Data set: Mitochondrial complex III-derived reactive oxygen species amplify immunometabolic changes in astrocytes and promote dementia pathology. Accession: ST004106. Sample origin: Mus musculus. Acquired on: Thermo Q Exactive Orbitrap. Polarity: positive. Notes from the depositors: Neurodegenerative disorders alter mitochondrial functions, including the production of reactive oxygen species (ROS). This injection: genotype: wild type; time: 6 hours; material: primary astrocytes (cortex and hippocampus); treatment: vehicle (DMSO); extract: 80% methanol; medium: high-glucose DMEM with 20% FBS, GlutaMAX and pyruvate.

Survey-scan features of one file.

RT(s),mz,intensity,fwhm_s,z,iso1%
36,162.066,7.0e4,7,-,-
36,183.112,6.9e4,7,-,-
36,130.061,6.6e4,5,-,-
36,173.092,5.9e4,5,-,-
67,322.909,6.3e4,65,-,-
85,144.927,6.2e4,66,-,-
90,164.016,4.0e4,62,-,-
91,128.953,3.2e5,66,-,-
96,206.027,5.2e4,47,-,-
102,413.265,1.7e5,10,1,29
102,361.273,1.3e5,10,-,-
102,950.632,9.3e4,10,-,-
102,864.572,8.0e4,10,-,-
102,339.289,6.6e4,14,-,-
102,814.557,6.4e4,11,1,48
102,385.273,5.4e4,9,-,-
102,886.556,5.3e4,8,-,-
102,207.077,5.0e4,58,-,-
102,387.288,4.6e4,10,-,-
103,934.638,3.4e5,9,1,61
103,569.362,2.6e5,7,1,40
103,436.341,2.5e5,12,1,31
103,449.336,2.2e5,13,1,41
103,492.323,2.0e5,11,1,27
103,708.510,1.5e5,9,1,42
103,569.383,1.1e5,10,-,-
103,736.541,9.4e4,9,-,-
103,862.556,7.7e4,10,1,68
103,860.541,7.4e4,14,-,-
103,167.033,6.5e4,7,-,-
103,89.616,6.1e4,8,-,-
103,75.607,5.5e4,7,-,-
103,537.148,4.5e4,11,-,-
103,832.238,4.5e4,10,-,-
103,998.286,4.2e4,15,1,67
103,73.716,4.2e4,7,-,-
105,190.049,4.7e5,11,1,15
105,654.330,2.9e5,10,1,37
105,750.539,2.9e5,15,1,54
105,534.404,2.6e5,10,-,-
105,480.156,2.4e5,11,-,-
105,279.158,2.2e5,11,-,-
105,758.220,2.0e5,11,1,64
105,604.496,1.6e5,10,1,34
105,850.249,1.5e5,11,-,-
105,674.461,1.5e5,11,1,50
105,851.249,1.4e5,11,1,64
105,115.123,1.3e5,38,-,-
105,684.201,1.3e5,10,1,59
105,790.571,1.3e5,12,-,-
105,592.458,1.1e5,12,-,-
105,926.267,9.6e4,6,1,43
105,823.601,8.3e4,8,-,-
105,475.296,8.0e4,12,-,-
105,603.428,7.9e4,6,-,-
105,634.470,7.2e4,7,-,-
105,740.556,7.0e4,15,-,-
105,121.028,7.0e4,7,-,-
105,86.726,6.5e4,7,-,-
105,547.402,6.2e4,10,-,-
105,746.481,6.2e4,6,-,-
105,695.357,6.2e4,16,-,-
105,517.391,6.1e4,11,-,-
105,227.194,4.7e4,10,-,-
105,454.292,4.4e4,7,-,-
106,766.535,4.6e5,12,1,49
106,554.175,4.5e5,13,-,-
106,628.193,4.4e5,11,1,61
106,702.212,3.1e5,11,1,63
106,555.175,2.7e5,11,1,58
106,858.598,2.7e5,11,1,45
106,792.550,2.6e5,12,1,51
106,778.535,2.2e5,12,1,54
106,776.230,2.1e5,12,1,71
106,854.567,1.8e5,10,1,58
106,836.544,1.5e5,17,-,-
106,445.119,1.3e5,8,-,-
106,840.571,1.1e5,16,-,-
106,860.611,1.1e5,10,-,-
106,90.065,1.1e5,6,-,-
106,223.063,1.1e5,11,-,-
106,828.548,1.0e5,13,1,71
106,802.533,9.6e4,15,1,62
106,884.612,8.3e4,11,-,-
106,464.372,7.7e4,12,-,-
106,526.430,7.1e4,16,-,-
106,438.378,7.0e4,16,-,-
106,264.090,6.0e4,13,-,-
106,637.303,5.9e4,9,-,-
106,482.154,5.6e4,13,-,-
106,888.570,5.5e4,10,-,-
106,951.636,5.4e4,7,-,-
106,714.505,5.3e4,12,-,-
106,89.728,5.1e4,6,-,-
106,818.565,4.9e4,12,-,-
106,113.132,4.6e4,6,-,-
107,794.603,5.0e5,12,1,58
107,794.566,4.2e5,12,1,52
107,766.572,4.1e5,12,1,58
107,86.951,3.2e5,12,-,-
